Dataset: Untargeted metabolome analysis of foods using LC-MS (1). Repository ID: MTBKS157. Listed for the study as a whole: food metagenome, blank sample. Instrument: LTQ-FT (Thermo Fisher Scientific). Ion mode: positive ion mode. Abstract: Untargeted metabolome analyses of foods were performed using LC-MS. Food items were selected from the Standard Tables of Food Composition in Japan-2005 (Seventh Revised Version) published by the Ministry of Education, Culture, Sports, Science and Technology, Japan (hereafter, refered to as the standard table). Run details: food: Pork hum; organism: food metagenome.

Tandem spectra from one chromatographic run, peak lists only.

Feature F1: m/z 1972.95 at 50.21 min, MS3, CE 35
1908.65/100, 1929.79/60,
1912.76/31, 1967.00/25,
1952.55/20, 1876.45/19,
1870.56/14, 1862.72/14,
1958.19/13, 1968.67/13,
1848.32/13, 613.36/11,
1933.95/11, 1957.39/10,
1943.74/10, 1924.29/10,
1917.13/9, 1914.81/9,
1940.50/9, 1945.46/8,
1857.79/8, 1910.96/8

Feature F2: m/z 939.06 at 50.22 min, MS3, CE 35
577.24/100, 672.81/57,
793.59/56, 857.72/55,
671.42/38, 882.58/37,
817.02/36, 677.52/32,
889.36/28, 891.34/26,
862.08/23, 518.19/21,
901.76/19, 738.82/19,
920.89/18, 572.58/11

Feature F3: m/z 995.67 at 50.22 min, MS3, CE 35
931.73/100, 738.54/88,
914.18/87, 973.95/84,
981.39/70, 647.52/41,
851.69/34, 661.60/30,
326.42/28, 923.55/20,
355.07/16

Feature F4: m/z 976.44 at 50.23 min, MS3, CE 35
588.23/100, 948.45/39,
605.38/36, 560.43/31,
930.57/29, 958.30/23,
813.25/18, 768.54/17,
542.25/14, 767.93/13,
478.46/11, 589.28/8,
877.25/8, 544.44/8,
384.31/8, 461.54/8,
570.26/7, 431.31/7,
301.15/5, 932.51/5,
741.59/5, 606.34/5

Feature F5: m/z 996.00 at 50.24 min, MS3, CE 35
914.62/100, 739.78/61,
792.67/61, 831.70/54,
833.32/38, 786.07/33,
730.95/26, 786.79/25,
978.32/24, 711.53/23,
898.04/22, 635.27/22,
771.91/21, 790.00/21,
987.05/21, 841.92/17,
869.20/17, 644.77/14,
932.18/11, 867.99/9,
982.55/9, 951.92/7

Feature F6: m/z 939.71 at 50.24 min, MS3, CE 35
883.03/100, 857.48/51,
816.31/41, 310.36/40,
916.18/34, 387.27/31,
776.02/28, 654.64/27,
630.34/26, 894.45/20,
542.42/15, 834.00/12,
848.43/11, 925.29/11,
602.08/9, 806.89/8,
437.23/8, 729.54/7,
668.24/6

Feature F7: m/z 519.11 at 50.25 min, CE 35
271.08/100

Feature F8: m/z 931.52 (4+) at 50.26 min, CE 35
901.81/100, 1998.25/73,
1164.65/57, 1094.69/32,
1968.83/27, 876.70/26,
1131.00/24, 1941.14/21,
857.68/19, 1996.06/19,
1285.87/18, 1999.61/18,
994.05/17, 1906.99/16,
1992.85/15, 1962.82/14,
1939.19/12, 1947.25/12,
1988.40/12, 1066.66/11,
1954.91/10, 1876.63/10

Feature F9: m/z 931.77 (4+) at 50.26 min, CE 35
1939.97/100, 902.05/69,
1979.51/57, 1992.92/41,
1094.72/32, 1998.38/31,
1164.40/30, 1989.91/26,
1984.70/25, 1936.77/22,
876.91/20, 1165.03/20,
1229.30/17, 1911.84/14,
1968.38/12, 859.85/11,
1941.17/10, 1955.27/9,
864.33/8, 1992.25/8,
1202.43/7, 1820.04/7

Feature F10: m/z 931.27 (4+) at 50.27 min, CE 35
901.81/100, 1975.65/66,
1999.78/54, 1995.98/54,
1998.66/52, 1986.71/44,
1094.26/35, 1977.25/34,
1164.49/33, 1953.83/29,
1991.97/28, 1964.76/27,
1948.29/26, 1932.34/24,
1928.46/21, 1881.26/18,
1903.98/17, 876.44/17,
1765.49/17, 1934.31/16,
1984.19/16, 1968.47/16

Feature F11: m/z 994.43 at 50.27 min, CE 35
976.53/100, 588.31/9,
948.53/4, 786.31/4,
606.46/4

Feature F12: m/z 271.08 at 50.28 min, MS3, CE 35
215.09/100, 152.90/84,
243.17/55, 148.99/42,
253.17/33, 145.00/16,
158.96/15, 187.12/12,
225.09/11, 271.11/8

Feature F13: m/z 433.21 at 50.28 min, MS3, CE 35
271.11/100, 411.52/7,
309.25/5

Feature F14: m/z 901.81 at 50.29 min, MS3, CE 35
882.54/100, 876.50/55,
650.90/27, 877.18/26,
711.32/23, 285.94/20,
880.62/18, 620.84/15

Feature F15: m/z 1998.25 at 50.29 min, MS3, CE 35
1974.56/100, 1977.67/65,
1978.79/43, 1989.00/23,
1993.39/20, 1973.52/20,
1927.47/19, 1907.86/17,
1890.41/14, 1987.68/12,
1994.89/12, 1984.00/12,
1986.91/11, 1951.92/11,
1982.84/10, 1915.89/10,
1910.29/8, 1985.76/8,
1924.55/8, 1991.26/7,
1905.19/6, 1902.04/5

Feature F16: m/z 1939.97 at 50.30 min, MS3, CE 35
1927.68/100, 1930.44/41,
1871.48/35, 1915.73/31,
1645.83/26, 1937.29/23,
1917.22/22, 1892.71/19,
1893.96/19, 1901.55/19,
1924.10/18, 1857.18/16,
1889.17/16, 1911.41/15,
1900.26/15, 1902.35/14,
1807.72/14, 1861.40/13,
1851.30/11, 1838.73/9,
1864.39/9, 1940.19/8

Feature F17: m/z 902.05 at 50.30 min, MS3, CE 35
819.76/100, 820.94/90,
800.99/78, 672.55/58,
845.75/51, 870.51/40,
873.58/35, 734.53/35,
579.05/34, 876.80/30,
779.97/25, 869.78/24,
882.70/23, 719.90/16,
503.89/15, 736.95/9,
512.43/8, 850.17/8,
252.92/7, 769.70/6,
397.34/5, 461.23/5

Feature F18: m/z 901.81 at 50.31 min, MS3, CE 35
297.27/100, 893.44/94,
546.95/91, 574.67/88

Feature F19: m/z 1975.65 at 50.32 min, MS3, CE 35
1960.35/100, 1951.73/7,
1967.40/7, 1941.02/5,
1919.18/5

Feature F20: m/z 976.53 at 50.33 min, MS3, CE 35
588.36/100, 605.24/45,
560.22/35, 948.41/32,
768.25/22, 544.32/21,
686.33/13, 461.11/10,
542.32/9, 670.37/8,
740.30/8, 328.04/7,
751.53/7, 813.08/7,
667.33/6, 912.83/6,
801.59/5, 532.99/5,
504.30/5, 930.86/5,
571.10/4

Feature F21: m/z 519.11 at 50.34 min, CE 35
271.11/100

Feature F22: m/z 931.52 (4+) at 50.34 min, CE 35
901.86/100, 1990.88/59,
1164.45/39, 1094.37/36,
1962.95/35, 993.95/30,
1915.92/26, 857.72/22,
1983.55/17, 1998.05/16,
1929.54/16, 1999.82/16,
1980.78/15, 1981.91/15,
1978.44/12, 1993.78/11,
1984.52/11, 1202.22/10,
876.40/10, 1969.79/10,
1956.11/10, 1066.72/9

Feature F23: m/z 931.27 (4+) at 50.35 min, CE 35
1975.94/100, 1987.09/23,
1963.93/15, 1989.66/10,
1984.35/10, 1997.28/9,
1987.93/8, 1969.13/7,
1990.65/5, 1996.63/5,
1994.96/4

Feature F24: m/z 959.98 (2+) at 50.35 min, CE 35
918.68/100, 1913.57/60,
1028.76/60, 453.70/60,
1895.97/53, 1908.55/51,
1850.76/50, 1060.15/46,
1157.68/33, 1915.46/32,
1717.71/32, 1082.79/29,
1912.28/29, 666.88/28,
1089.84/26, 1079.46/24,
1786.62/24, 1830.45/23,
1893.88/23, 1874.69/23,
1135.21/22, 763.72/22

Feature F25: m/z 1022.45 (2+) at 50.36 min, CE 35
1998.64/100, 1999.53/76,
1903.10/56, 922.88/46,
1573.57/23, 1004.39/19,
1961.62/18, 1242.63/17,
1894.79/16, 1699.39/15,
931.88/15, 913.72/15,
994.65/14, 1971.03/14,
983.55/14, 1939.53/14,
1927.23/12, 1941.06/11,
834.96/10, 1991.37/10,
471.36/10, 1942.40/9

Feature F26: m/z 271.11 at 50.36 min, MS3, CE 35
215.08/100, 243.03/86,
153.00/74, 253.15/36,
148.96/34, 271.09/23,
145.06/15, 159.11/15,
229.13/9, 225.14/7,
203.09/6, 197.08/5,
120.92/4

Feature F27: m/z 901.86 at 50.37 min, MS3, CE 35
882.51/100, 850.67/98,
634.95/75, 574.33/42,
825.99/40, 489.66/36

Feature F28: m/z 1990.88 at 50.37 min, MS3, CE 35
1976.30/100, 1936.21/61,
1967.97/47, 1970.31/22,
1983.20/21, 1944.28/19,
1946.53/17, 1982.04/15,
1930.06/10, 1889.58/10,
1905.41/10, 1927.76/10,
1984.47/9, 1690.97/8,
1730.51/6, 1971.74/6,
1910.40/6, 1922.53/6,
1956.60/5, 1887.77/5,
1829.43/5, 1931.18/5

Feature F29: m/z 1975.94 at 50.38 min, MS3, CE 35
1932.75/100, 1923.95/44,
1961.60/20, 1949.98/18,
1971.29/10, 1846.83/8,
1884.27/8, 1930.18/7,
1897.57/6, 1886.03/6,
1907.70/5, 1965.52/4

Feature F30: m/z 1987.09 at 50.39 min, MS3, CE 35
1910.05/100, 1986.83/90,
1978.66/36, 1964.74/35,
1939.47/28, 1976.35/25,
1898.28/13, 1969.20/9,
1895.36/8, 1980.77/8,
1919.69/8, 1984.93/8,
1915.58/6, 1951.27/6,
1972.47/6, 1974.52/5,
1925.46/5, 1870.97/5,
1904.03/5, 1938.49/5,
1892.29/5, 1515.52/4

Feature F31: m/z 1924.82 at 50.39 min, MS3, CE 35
1850.74/100, 1915.80/19,
1852.87/15, 1908.46/12,
1831.57/11, 1897.86/11,
1882.41/8

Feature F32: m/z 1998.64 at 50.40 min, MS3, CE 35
1941.48/100, 1989.03/79,
1959.13/65, 1993.92/50,
1979.43/44, 1938.95/35,
1970.32/33, 1961.58/32,
1977.57/31, 1987.36/27,
1866.51/25, 1936.13/24,
1964.97/21, 1958.41/21,
1956.80/21, 1938.09/18,
1904.39/17, 1917.19/15,
1963.76/13, 1927.39/13,
1837.10/13, 1890.28/12

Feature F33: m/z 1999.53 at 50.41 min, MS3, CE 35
1960.00/100, 1983.32/65,
1978.80/53, 1962.08/48,
1997.96/46, 1951.33/39,
1984.74/34, 1995.51/32,
1904.61/27, 1907.75/22,
1880.56/20, 1949.31/20,
1942.27/18, 1837.32/17,
1976.42/17, 1977.45/17,
1979.75/17, 1967.48/15,
1928.70/14, 1774.00/12,
1950.61/12, 1954.36/11

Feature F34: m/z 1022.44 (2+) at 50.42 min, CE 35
922.89/100, 1909.43/65,
1977.31/63, 1004.47/46,
1930.85/28, 1951.77/27,
1981.32/27, 1872.53/23,
1573.68/20, 1966.06/20,
1681.66/20, 913.85/19,
1939.53/19, 1242.27/18,
687.43/17, 1954.97/17,
841.55/16, 1993.11/16,
1936.75/16, 1484.64/15,
958.52/15, 1988.98/14

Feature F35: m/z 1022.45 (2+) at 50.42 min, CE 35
1999.92/100, 1960.79/95,
1987.97/43, 1953.66/35,
1988.83/33, 1974.72/31,
1984.65/29, 1895.59/27,
1972.45/27, 1963.55/21,
1964.44/20, 1848.23/19,
1994.58/18, 1981.70/14,
1898.12/14, 1997.90/13,
582.47/12, 1924.69/12,
1928.06/9, 1902.39/9,
1614.81/9, 1995.58/7

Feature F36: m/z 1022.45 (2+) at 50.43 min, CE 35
1991.33/100, 1981.72/93,
1992.03/80, 1982.84/46,
1941.47/37, 923.44/31,
1994.94/31, 1004.88/30,
832.74/28, 1893.90/22,
1974.74/21, 1993.85/20,
1313.95/16, 914.37/15,
958.85/14, 984.10/14,
1006.12/14, 1943.80/13,
1956.04/12, 1848.52/10,
835.60/10, 1856.25/9

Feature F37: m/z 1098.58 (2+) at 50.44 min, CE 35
1980.34/100, 1356.72/77,
989.54/55, 1979.66/48,
840.41/47, 1976.36/38,
924.05/32, 684.48/26,
1974.40/23, 1512.80/23,
1209.56/19, 1890.14/17,
987.68/14, 1081.26/14,
1993.32/13, 1963.61/13,
932.93/13, 822.40/11,
1967.17/11, 1986.06/10,
1082.49/9, 1356.06/9

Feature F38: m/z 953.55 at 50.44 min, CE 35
743.50/100, 662.44/30,
749.39/27, 935.58/21,
731.50/19, 534.34/18,
452.25/9, 539.46/7,
732.50/6, 506.47/6,
532.19/5, 936.59/5,
421.35/5, 725.52/5

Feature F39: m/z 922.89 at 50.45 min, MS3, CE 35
795.71/100, 911.33/42,
254.35/35, 546.33/34,
762.54/33, 312.42/32,
562.20/9, 686.98/7

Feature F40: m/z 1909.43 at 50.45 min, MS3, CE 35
1837.66/100, 1909.19/43,
1860.31/42, 1883.66/35,
1879.78/28, 1889.89/21,
1849.99/19, 1907.14/19,
1867.97/17, 1797.80/15,
1843.46/13, 1859.46/12,
1685.03/11, 1900.51/9,
1876.78/9, 1880.38/8,
1905.50/7, 1872.75/6,
1820.13/6, 1899.10/5,
1826.22/5, 1851.90/5

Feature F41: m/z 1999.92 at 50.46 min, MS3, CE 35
1976.67/100, 1922.61/93,
1990.02/76, 1957.18/71,
1987.43/70, 1959.61/69,
1887.48/60, 1994.08/57,
1974.58/49, 1963.99/45,
1972.25/43, 1977.53/39,
1998.12/34, 1992.09/24,
1961.86/23, 1981.56/22,
1988.06/21, 1969.43/20,
1956.06/20, 1985.72/19,
1952.77/19, 1925.79/18

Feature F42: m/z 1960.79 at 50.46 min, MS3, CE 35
1950.17/100, 1956.94/90,
1889.97/47, 1922.14/40,
1920.43/25, 1946.22/20,
1912.87/19, 1897.68/19,
1955.00/14, 1943.78/12,
1892.63/10, 1888.78/9,
1958.82/9, 1905.83/7,
1955.87/6, 1817.19/5,
1931.75/5, 1927.29/5,
1945.29/4, 1928.69/4

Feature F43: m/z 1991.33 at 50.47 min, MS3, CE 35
1935.18/100, 1904.24/69,
1976.44/68, 1974.16/60,
1963.74/50, 1991.15/30,
1938.91/18, 1986.40/17,
1770.55/16, 1959.04/15,
1926.67/15, 1958.12/13,
1940.38/13, 1988.47/11,
1954.52/10, 1984.98/8,
1956.17/8, 1980.78/7,
1922.76/6, 1964.76/6,
1878.18/6, 1879.59/5

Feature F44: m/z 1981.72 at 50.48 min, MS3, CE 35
1974.87/100, 1917.66/76,
1971.16/49, 1918.49/22,
1921.58/18, 1966.12/17,
1945.77/17, 1951.36/13,
1946.64/12, 1973.26/12,
1981.84/11, 1976.46/10,
1927.98/10, 1931.06/9,
1925.88/9, 1962.13/7,
1931.80/6, 1955.71/6,
1941.03/5, 1968.11/4,
1970.02/4

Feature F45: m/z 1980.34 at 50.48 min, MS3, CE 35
1971.72/100, 1799.34/90,
1913.15/87, 1956.50/72,
1845.51/71, 1958.91/69,
1892.99/68, 1923.89/67,
1947.11/59, 1928.42/51,
1927.40/49, 1977.34/49,
1935.79/43, 1875.62/40,
1951.47/39, 1835.66/36,
1960.87/27, 1940.74/25,
1969.28/25, 1960.01/24,
1749.87/24, 539.77/23

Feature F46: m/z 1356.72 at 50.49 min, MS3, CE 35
645.39/100, 1052.29/43

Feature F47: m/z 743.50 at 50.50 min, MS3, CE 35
725.46/100, 452.22/90,
539.46/74, 521.34/67,
409.15/53, 707.23/34,
407.25/30, 246.92/25,
434.31/20, 522.48/19,
420.15/17, 402.30/16,
708.56/15, 435.40/15,
504.10/14, 382.96/14,
646.50/14, 494.42/12,
263.03/12, 381.24/12,
466.28/10, 341.37/10

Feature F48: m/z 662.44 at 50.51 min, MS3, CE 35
534.17/100, 645.14/88,
452.58/85, 532.41/80,
211.33/48, 617.25/39,
393.33/39, 342.18/32,
504.18/23, 210.64/22,
644.35/10, 506.81/10,
593.58/9

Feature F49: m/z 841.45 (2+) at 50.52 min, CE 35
1057.66/100, 625.53/46,
607.67/13, 1207.56/10,
766.86/8, 726.42/8,
967.61/7, 1156.61/6,
989.91/6, 823.96/6,
824.68/5, 948.66/4,
1080.81/4, 805.51/4

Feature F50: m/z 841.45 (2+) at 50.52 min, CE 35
1057.55/100, 625.41/56,
607.51/23, 1156.72/8,
1207.70/7, 1058.60/7

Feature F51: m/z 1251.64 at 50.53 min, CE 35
1138.12/100, 890.10/36,
1239.57/32, 1226.31/23,
1189.48/20, 1150.23/11,
957.68/6, 843.50/5

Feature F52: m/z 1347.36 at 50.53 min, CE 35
1319.71/100, 1227.31/70,
1313.03/60, 1318.40/56,
1296.81/50, 1329.03/41,
1220.80/39, 1300.95/38,
876.62/36, 1154.67/30,
1263.71/28, 1243.81/27,
1078.28/24, 1230.38/23,
899.82/18, 1317.45/15,
1233.66/14, 1153.90/11,
1315.93/6, 1308.96/6,
1266.38/6, 810.11/5

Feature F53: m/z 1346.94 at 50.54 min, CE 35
1189.33/100, 1323.61/92,
1328.79/90, 1233.26/76,
986.13/71, 1312.61/57,
1094.72/53, 1085.01/52,
876.68/52, 1244.73/50,
1252.89/47, 1303.11/47,
1319.03/47, 1313.77/45,
944.50/39, 1265.11/39,
1220.48/35, 1308.91/29,
1201.29/25, 1281.68/21,
1091.97/21, 1280.50/18

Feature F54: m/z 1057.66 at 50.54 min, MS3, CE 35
659.09/100, 887.01/32

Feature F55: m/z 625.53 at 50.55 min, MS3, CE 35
607.40/100, 597.58/39,
496.56/31, 526.09/29,
391.23/28, 506.14/26,
367.59/23, 472.69/21,
495.95/20, 524.35/17,
478.52/7

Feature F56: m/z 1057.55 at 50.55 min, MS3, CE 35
583.34/100, 908.56/84,
809.56/62, 880.84/22,
566.51/20, 1039.60/17,
585.29/14, 682.81/11,
565.32/11, 1040.80/9,
681.35/9, 538.36/8,
432.36/8, 468.46/8,
811.20/8, 714.61/7,
427.48/6, 781.71/6,
391.40/6, 792.44/6,
693.85/5, 1021.36/5

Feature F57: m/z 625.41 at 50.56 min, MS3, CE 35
607.43/100, 524.30/27,
508.32/13, 526.27/10,
580.42/9, 429.19/8,
581.19/8, 597.24/6,
496.42/5, 395.05/5,
556.36/4

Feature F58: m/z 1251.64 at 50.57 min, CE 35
1175.14/100, 1077.30/52,
616.39/48, 838.53/42,
1136.81/29, 989.07/25,
664.48/25, 1089.41/23,
1198.16/21, 1136.19/19,
1138.44/18, 840.63/17,
993.56/15, 1004.55/15,
565.44/13, 715.42/12,
994.81/11, 923.56/10,
827.37/8, 981.33/7

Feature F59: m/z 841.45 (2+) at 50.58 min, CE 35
1057.54/100, 625.34/56,
607.35/17, 766.97/7,
1207.64/7, 1156.59/6,
526.44/5

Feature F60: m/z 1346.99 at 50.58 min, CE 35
1297.55/100, 1323.14/98,
1300.99/70, 876.77/29,
1200.86/26, 1330.26/23,
657.66/16, 782.57/13,
1186.39/11, 1317.88/8,
1318.87/6, 898.51/6,
659.42/5

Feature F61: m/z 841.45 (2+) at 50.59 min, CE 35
1057.59/100, 625.45/66,
767.07/12, 1207.83/10,
607.66/9, 526.50/9,
1246.40/8, 670.76/7,
824.37/7, 789.40/6,
937.82/6, 1199.55/6,
1014.42/6, 1528.43/6,
1047.42/5, 814.79/5,
1114.13/5, 475.27/5,
871.51/5, 1156.96/4

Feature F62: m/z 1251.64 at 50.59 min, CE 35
858.01/100, 1237.37/85,
548.34/64, 755.54/45,
1104.89/38, 1177.65/36,
855.98/33, 541.41/27,
896.22/18, 1158.04/11

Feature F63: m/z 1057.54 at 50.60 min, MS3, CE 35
583.56/100, 908.47/92,
811.62/90, 681.45/87,
453.45/64, 960.34/47,
427.82/37, 461.19/30,
472.54/26, 880.59/23,
1039.76/18, 891.16/15
